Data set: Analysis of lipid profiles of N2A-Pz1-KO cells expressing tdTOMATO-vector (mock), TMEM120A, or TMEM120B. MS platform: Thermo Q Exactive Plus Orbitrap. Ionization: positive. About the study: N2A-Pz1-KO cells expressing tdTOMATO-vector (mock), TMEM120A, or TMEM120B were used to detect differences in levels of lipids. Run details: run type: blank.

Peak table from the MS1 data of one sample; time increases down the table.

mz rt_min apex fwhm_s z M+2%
307.190 9.35 5.9e4 15 1 -
396.323 9.36 2.2e4 13 - -
590.347 9.36 2.0e4 12 - -
363.286 9.36 1.9e4 16 - -
499.371 9.36 1.8e4 7 2 -
323.294 9.36 1.8e4 43 - -
313.187 9.36 1.7e4 10 - -
454.389 9.36 1.5e4 13 - -
408.310 9.36 5.1e4 15 - -
576.332 9.36 4.1e4 11 - -
510.334 9.36 3.6e4 10 - -
589.473 9.36 2.8e4 10 - -
468.441 9.36 1.6e4 21 - -
343.197 9.36 1.4e4 9 - -
482.456 9.36 1.3e4 15 - -
429.318 9.37 2.5e4 18 - -
489.227 9.37 2.3e4 12 - -
355.303 9.37 1.4e4 15 - -
615.487 9.38 4.3e4 15 - -
399.358 9.38 2.2e4 14 - -
452.321 9.38 1.4e4 42 - -
441.441 9.39 2.1e4 16 - -
373.350 9.41 4.1e4 22 - -
506.254 9.41 3.0e4 11 1 -
389.229 9.41 1.8e4 15 - -
398.326 9.41 1.6e4 25 - -
422.384 9.41 1.6e4 22 - -
455.457 9.42 1.8e4 12 - -
399.394 9.42 1.5e4 9 - -
456.310 9.43 5.3e4 13 1 -
363.310 9.43 4.1e4 17 - -
315.337 9.43 1.4e4 11 - -
376.318 9.44 5.4e4 15 1 20
386.362 9.44 3.5e4 30 - -
378.175 9.44 2.0e4 13 - -
354.300 9.45 5.0e4 18 - -
400.248 9.45 4.4e4 12 1 -
426.394 9.45 1.4e4 15 - -
333.299 9.46 5.2e4 22 - -
477.358 9.46 1.7e4 9 - -
450.415 9.47 3.2e4 17 - -
464.431 9.47 2.8e4 13 - -
332.227 9.47 2.4e4 14 - -
391.341 9.47 1.7e4 17 - -
455.345 9.47 1.5e4 7 - -
408.368 9.47 1.5e4 23 - -
344.316 9.48 4.7e4 38 - -
443.298 9.48 3.1e4 11 - -
372.274 9.48 1.5e4 5 - -
892.656 9.48 1.4e4 7 - -
343.295 9.48 1.4e4 3 - -
354.268 9.48 1.3e4 11 - -
337.329 9.49 3.5e4 13 - -
351.329 9.49 2.5e4 18 - -
367.281 9.49 2.0e4 22 - -
458.163 9.49 1.8e4 8 - -
415.389 9.49 1.5e4 12 - -
528.437 9.49 1.4e4 3 - -
475.297 9.50 5.8e4 11 - -
373.220 9.50 4.5e4 15 - -
307.263 9.50 3.5e4 30 - -
392.313 9.50 3.0e4 17 - -
385.292 9.50 2.9e4 12 - -
308.227 9.50 2.2e4 25 - -
360.347 9.50 2.1e4 16 - -
314.277 9.50 1.4e4 19 - -
442.286 9.51 3.8e4 11 - -
492.323 9.51 3.3e4 13 1 -
390.169 9.51 2.1e4 11 - -
562.402 9.51 1.5e4 10 - -
431.891 9.51 1.4e4 16 - -
413.251 9.51 1.4e4 11 - -
576.417 9.52 1.6e4 10 - -
457.436 9.52 1.4e4 9 - -
506.386 9.52 1.3e4 6 - -
430.389 9.53 4.6e4 12 - -
331.190 9.53 4.1e4 13 - -
418.295 9.53 2.5e4 13 - -
355.282 9.53 2.4e4 20 - -
419.282 9.53 2.2e4 13 - -
476.300 9.53 1.8e4 10 - -
460.134 9.53 1.7e4 8 - -
434.420 9.53 1.6e4 24 - -
554.905 9.53 1.4e4 3 - -
457.159 9.54 5.4e4 12 - -
354.336 9.54 3.6e4 24 - -
403.244 9.54 2.5e4 16 - -
328.284 9.54 2.2e4 60 - -
467.115 9.54 1.6e4 5 - -
448.229 9.54 1.4e4 10 - -
312.289 9.54 1.3e4 6 - -
413.232 9.55 2.9e4 12 - -
456.331 9.55 1.4e4 12 - -
412.248 9.55 3.9e4 12 - -
427.267 9.55 3.5e4 10 - -
385.219 9.55 2.9e4 12 - -
406.138 9.55 2.8e4 12 - -
727.323 9.55 2.2e4 9 1 -
848.629 9.55 2.1e4 11 1 -
519.335 9.55 2.1e4 15 - -
